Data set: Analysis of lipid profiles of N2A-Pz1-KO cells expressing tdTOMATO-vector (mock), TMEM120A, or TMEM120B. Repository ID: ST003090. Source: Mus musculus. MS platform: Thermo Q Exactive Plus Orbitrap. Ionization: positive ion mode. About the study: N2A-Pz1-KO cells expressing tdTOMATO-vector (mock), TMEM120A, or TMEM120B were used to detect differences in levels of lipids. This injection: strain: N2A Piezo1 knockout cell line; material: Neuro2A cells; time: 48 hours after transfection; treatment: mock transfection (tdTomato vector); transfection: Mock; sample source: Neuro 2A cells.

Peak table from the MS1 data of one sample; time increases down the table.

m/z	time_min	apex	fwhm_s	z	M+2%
380.279	13.58	9.0e4	3	-	-
500.370	13.58	8.5e4	3	-	-
416.372	13.58	8.3e4	4	-	-
796.582	13.59	6.4e5	11	-	-
802.594	13.59	2.5e5	3	-	-
659.596	13.59	1.9e5	8	-	-
844.641	13.60	3.6e5	8	-	-
821.673	13.60	2.8e5	5	-	-
764.314	13.60	2.1e5	9	-	-
805.677	13.60	1.1e5	8	-	-
694.538	13.60	1.0e5	2	-	-
746.458	13.61	1.2e5	4	-	-
937.655	13.61	1.2e5	5	-	-
729.543	13.61	1.2e5	6	-	-
751.072	13.63	1.9e5	5	-	-
836.692	13.63	1.6e5	5	-	-
483.524	13.63	7.2e4	3	-	-
758.061	13.64	2.1e5	6	-	-
788.595	13.64	1.8e5	7	-	-
819.694	13.64	1.1e5	6	-	-
919.625	13.64	9.4e4	4	-	-
759.070	13.64	6.4e5	7	-	-
759.628	13.64	2.6e5	6	-	-
771.067	13.64	1.6e5	8	-	-
1165.763	13.64	1.2e5	6	-	-
633.426	13.65	4.2e5	5	2	-
621.973	13.65	1.7e5	10	-	-
778.536	13.65	1.6e5	7	-	-
752.579	13.66	5.6e5	8	-	-
731.540	13.66	3.3e5	9	-	-
795.556	13.66	2.6e5	11	-	-
1138.857	13.66	2.4e5	5	-	-
974.748	13.66	2.0e5	3	-	-
665.529	13.66	1.6e5	3	-	-
736.470	13.67	3.4e5	6	-	-
798.539	13.67	3.0e5	10	-	-
678.532	13.67	2.0e5	6	-	-
750.568	13.67	1.7e5	5	-	-
770.060	13.67	1.2e5	5	-	-
818.605	13.68	6.2e5	6	-	-
692.523	13.68	5.2e5	8	1	-
842.623	13.68	4.9e5	12	1	-
1151.864	13.68	3.7e5	6	2	-
783.065	13.68	3.3e5	2	1	-
862.671	13.68	1.8e5	9	-	-
799.603	13.69	5.7e5	15	-	-
760.811	13.69	1.9e5	8	-	-
752.549	13.69	1.7e5	3	-	-
1195.820	13.70	5.0e5	9	-	-
690.541	13.71	4.0e5	11	-	-
420.318	13.71	3.3e5	7	-	-
760.866	13.71	2.2e5	7	-	-
1164.872	13.72	3.5e5	8	-	-
309.226	13.72	2.2e5	27	-	-
521.511	13.73	5.9e5	9	-	-
540.525	13.73	4.4e5	9	-	-
760.073	13.73	1.8e5	13	-	-
478.388	13.73	1.4e5	4	-	-
806.360	13.74	5.8e5	14	-	-
785.291	13.74	3.5e5	8	-	-
664.527	13.74	3.4e5	8	-	-
1196.823	13.74	2.7e5	11	-	-
822.599	13.74	2.6e5	12	-	-
560.500	13.74	2.5e5	8	-	-
875.304	13.74	2.4e5	9	-	-
625.623	13.74	2.1e5	5	-	-
760.920	13.74	1.6e5	4	-	-
751.546	13.75	5.1e5	10	-	-
835.687	13.75	4.7e5	6	-	-
747.598	13.75	4.3e5	15	-	-
495.440	13.75	2.3e5	6	-	-
863.710	13.76	6.4e5	6	-	-
819.608	13.76	3.3e5	13	-	-
858.278	13.76	3.2e5	7	-	-
778.593	13.76	4.5e5	12	-	-
799.259	13.76	3.3e5	12	-	-
379.251	13.77	3.2e5	11	-	-
777.562	13.77	2.4e5	3	-	-
639.639	13.77	2.0e5	10	-	-
461.366	13.77	2.0e5	3	-	-
759.919	13.77	2.0e5	13	-	-
332.148	13.77	1.7e5	7	-	-
383.203	13.77	1.4e5	6	-	-
873.704	13.78	6.4e5	10	1	-
818.637	13.78	2.4e5	11	-	-
773.613	13.78	1.7e5	8	-	-
628.862	13.78	1.3e5	4	-	-
823.624	13.79	6.0e5	17	1	-
745.621	13.79	4.7e5	10	-	-
765.599	13.79	2.4e5	11	-	-
846.277	13.79	2.3e5	4	-	-
764.614	13.79	1.9e5	5	-	-
949.282	13.80	4.0e5	9	-	-
750.591	13.80	3.4e5	13	-	-
760.976	13.80	1.8e5	7	-	-
801.326	13.81	4.6e5	8	-	-
791.341	13.81	3.0e5	9	-	-
449.329	13.81	2.0e5	13	-	-
472.435	13.81	1.6e5	3	-	-
605.549	13.81	1.5e5	6	-	-
